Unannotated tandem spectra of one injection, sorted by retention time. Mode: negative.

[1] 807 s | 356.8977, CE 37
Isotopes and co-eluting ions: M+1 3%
peaks = [(126.9054, 100)]

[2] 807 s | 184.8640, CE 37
peaks = [(126.9054, 100), (184.8640, 43)]

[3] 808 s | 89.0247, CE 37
peaks = [(81.9078, 73), (89.0245, 100)]

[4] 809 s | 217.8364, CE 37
peaks = [(57.6246, 3), (67.3438, 4), (68.9339, 4), (72.4156, 6), (126.9054, 43), (127.7246, 3), (217.8363, 100)]

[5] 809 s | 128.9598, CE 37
peaks = [(51.4696, 80), (65.5789, 82), (71.9901, 76), (79.2138, 84), (87.6860, 100), (92.2162, 87), (95.4358, 74), (105.6494, 88)]

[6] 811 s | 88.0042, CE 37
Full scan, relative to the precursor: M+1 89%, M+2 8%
peaks = [(54.6354, 100), (56.8634, 92)]

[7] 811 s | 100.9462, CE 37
peaks = [(84.9513, 4), (100.9462, 100)]

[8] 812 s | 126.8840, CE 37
peaks = [(126.9053, 100), (127.0489, 1)]

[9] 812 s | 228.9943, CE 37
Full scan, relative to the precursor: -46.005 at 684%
peaks = [(75.8655, 85), (113.4135, 100), (175.8443, 88)]

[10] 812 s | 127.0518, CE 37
peaks = [(126.9053, 100)]

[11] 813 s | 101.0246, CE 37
peaks = [(84.9514, 100)]

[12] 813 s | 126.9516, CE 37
peaks = [(126.9053, 100), (127.0515, 1)]

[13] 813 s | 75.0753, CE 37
peaks = [(72.9933, 100)]

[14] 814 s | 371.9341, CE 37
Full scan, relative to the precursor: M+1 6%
peaks = [(126.9052, 100)]

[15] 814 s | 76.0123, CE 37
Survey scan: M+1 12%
peaks = [(52.7543, 12), (59.4035, 12), (72.0139, 42), (76.0123, 100)]

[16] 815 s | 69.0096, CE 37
peaks = [(53.9767, 72), (53.9886, 88), (69.0097, 100)]

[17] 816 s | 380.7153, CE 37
peaks = [(126.9054, 100), (380.7156, 11)]

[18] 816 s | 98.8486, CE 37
peaks = [(82.9544, 100)]

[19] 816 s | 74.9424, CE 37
peaks = [(72.9932, 100)]

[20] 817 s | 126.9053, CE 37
peaks = [(70.9901, 1), (126.9054, 100)]

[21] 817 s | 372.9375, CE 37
peaks = [(126.9052, 100)]

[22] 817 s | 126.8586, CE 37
peaks = [(126.9054, 100), (127.0482, 1)]

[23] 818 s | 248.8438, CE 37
peaks = [(98.9493, 100), (112.9861, 5), (126.9053, 10), (248.8441, 18)]

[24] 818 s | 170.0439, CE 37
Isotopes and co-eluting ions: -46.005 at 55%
peaks = [(51.0653, 5), (68.0423, 4), (89.0744, 5), (94.9146, 4), (102.0563, 100)]

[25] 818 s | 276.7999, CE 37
peaks = [(126.9054, 100), (276.8002, 90)]

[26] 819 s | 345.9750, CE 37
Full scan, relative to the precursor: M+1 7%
peaks = [(52.8214, 13), (66.3611, 11), (71.4152, 12), (72.4041, 24), (73.0417, 15), (74.2911, 12), (100.9463, 100), (139.9720, 15), (327.5171, 14)]

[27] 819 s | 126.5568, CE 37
peaks = [(126.9053, 100), (127.0492, 1)]

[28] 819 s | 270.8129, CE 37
peaks = [(126.9054, 100)]

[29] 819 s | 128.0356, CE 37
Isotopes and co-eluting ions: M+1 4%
peaks = [(72.9494, 12), (89.6044, 8), (103.9894, 7), (128.0356, 100)]

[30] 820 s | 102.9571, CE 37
peaks = [(59.0138, 100), (98.5900, 4)]

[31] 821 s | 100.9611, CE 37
peaks = [(84.9514, 100)]

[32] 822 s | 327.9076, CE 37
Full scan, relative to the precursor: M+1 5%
peaks = [(126.9054, 100)]

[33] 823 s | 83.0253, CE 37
peaks = [(72.5979, 8), (83.0252, 100)]

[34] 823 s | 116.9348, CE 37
peaks = [(62.9031, 5), (73.0295, 36), (116.9347, 100)]

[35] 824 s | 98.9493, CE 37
peaks = [(82.9543, 4), (98.9492, 100)]

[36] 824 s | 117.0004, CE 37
peaks = [(73.0295, 100)]

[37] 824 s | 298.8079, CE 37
peaks = [(73.0311, 57), (99.8838, 49), (126.9050, 100), (199.1795, 51), (246.2034, 57), (278.7865, 48)]

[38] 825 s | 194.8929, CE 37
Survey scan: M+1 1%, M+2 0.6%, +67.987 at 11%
peaks = [(126.9054, 100)]

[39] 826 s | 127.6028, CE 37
peaks = [(80.0436, 94), (81.7087, 87), (101.4615, 100)]

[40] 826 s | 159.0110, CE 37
peaks = [(75.2251, 11), (91.4610, 12), (101.0054, 47), (159.0112, 100)]

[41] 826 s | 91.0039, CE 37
peaks = [(60.3883, 44), (63.7238, 51), (72.3971, 100), (74.7487, 44)]

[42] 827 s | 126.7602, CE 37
peaks = [(126.9054, 100)]

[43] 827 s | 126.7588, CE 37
peaks = [(126.9054, 100), (127.0493, 1)]

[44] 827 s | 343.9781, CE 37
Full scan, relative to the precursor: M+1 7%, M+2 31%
peaks = [(50.4879, 5), (70.5231, 6), (71.6500, 12), (71.6534, 6), (85.3205, 5), (98.9492, 100), (99.6487, 6), (123.9506, 6), (134.4260, 5)]

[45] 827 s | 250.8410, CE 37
peaks = [(100.9463, 100), (126.9056, 10), (250.8412, 19)]

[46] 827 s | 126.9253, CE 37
peaks = [(126.9054, 100), (127.0515, 1)]

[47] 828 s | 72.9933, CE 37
peaks = [(70.8852, 26), (72.9932, 100)]

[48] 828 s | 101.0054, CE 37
peaks = [(84.9516, 100)]

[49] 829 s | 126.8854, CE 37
peaks = [(126.9053, 100)]

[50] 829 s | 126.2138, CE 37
peaks = [(56.8995, 17), (60.7330, 16), (126.2127, 100)]

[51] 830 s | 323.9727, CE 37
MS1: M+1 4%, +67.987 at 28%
peaks = [(126.9053, 100)]

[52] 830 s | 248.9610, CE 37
peaks = [(98.9492, 100), (112.9860, 5), (126.9053, 11)]

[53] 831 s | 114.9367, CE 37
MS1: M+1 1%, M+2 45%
peaks = [(51.7438, 2), (71.2212, 3), (71.2252, 6), (71.7047, 2), (87.8957, 2), (97.3838, 2), (100.1648, 2), (110.8058, 2), (114.9366, 100)]

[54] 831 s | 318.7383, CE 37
peaks = [(62.6807, 2), (71.5580, 6), (126.9052, 22), (140.0323, 3), (318.7387, 100)]

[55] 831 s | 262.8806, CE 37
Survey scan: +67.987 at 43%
peaks = [(55.6083, 6), (58.3490, 6), (67.9673, 6), (78.2442, 8), (79.1846, 6), (112.6743, 6), (126.9052, 100), (144.2631, 6), (167.3781, 5), (180.3272, 6), (194.8938, 14)]

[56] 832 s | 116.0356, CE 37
peaks = [(56.4528, 86), (57.2579, 88), (62.1969, 94), (66.8269, 97), (72.5073, 100), (83.8657, 100), (89.0145, 98), (89.2188, 83), (91.3231, 88)]

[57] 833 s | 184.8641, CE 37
peaks = [(71.7209, 6), (126.9053, 100), (184.8639, 46)]

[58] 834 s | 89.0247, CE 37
peaks = [(50.7108, 57), (60.7652, 49), (68.4976, 50), (71.9503, 95), (86.4124, 44), (89.0247, 100)]

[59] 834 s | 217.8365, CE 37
peaks = [(85.0488, 3), (96.2129, 4), (120.5462, 3), (126.9054, 58), (139.5416, 3), (217.8365, 100)]

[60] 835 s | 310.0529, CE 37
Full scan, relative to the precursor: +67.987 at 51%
peaks = [(56.9762, 16), (61.9269, 16), (78.0734, 17), (102.0561, 100), (126.9051, 24), (170.0438, 78), (174.0773, 21), (232.2281, 18)]

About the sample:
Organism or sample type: Mus musculus
Acquired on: Thermo Q Exactive Plus Orbitrap
Study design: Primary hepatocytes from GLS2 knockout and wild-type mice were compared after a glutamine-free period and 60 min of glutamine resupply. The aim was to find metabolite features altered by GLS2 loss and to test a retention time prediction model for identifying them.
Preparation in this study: Hepatocytes extracted on dry ice with 80:20 methanol:water, dried, reconstituted in acetonitrile:methanol:water; mixed mode HILICpak VT50 2D column, Q Exactive Plus, negative ESI, full MS 65-975 m/z.
Treatment: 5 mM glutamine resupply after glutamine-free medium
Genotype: GLS2 knockout
Time: 60 min after glutamine
Material: primary hepatocytes
Project: GLS2KO vs WT mouse hepatocytes
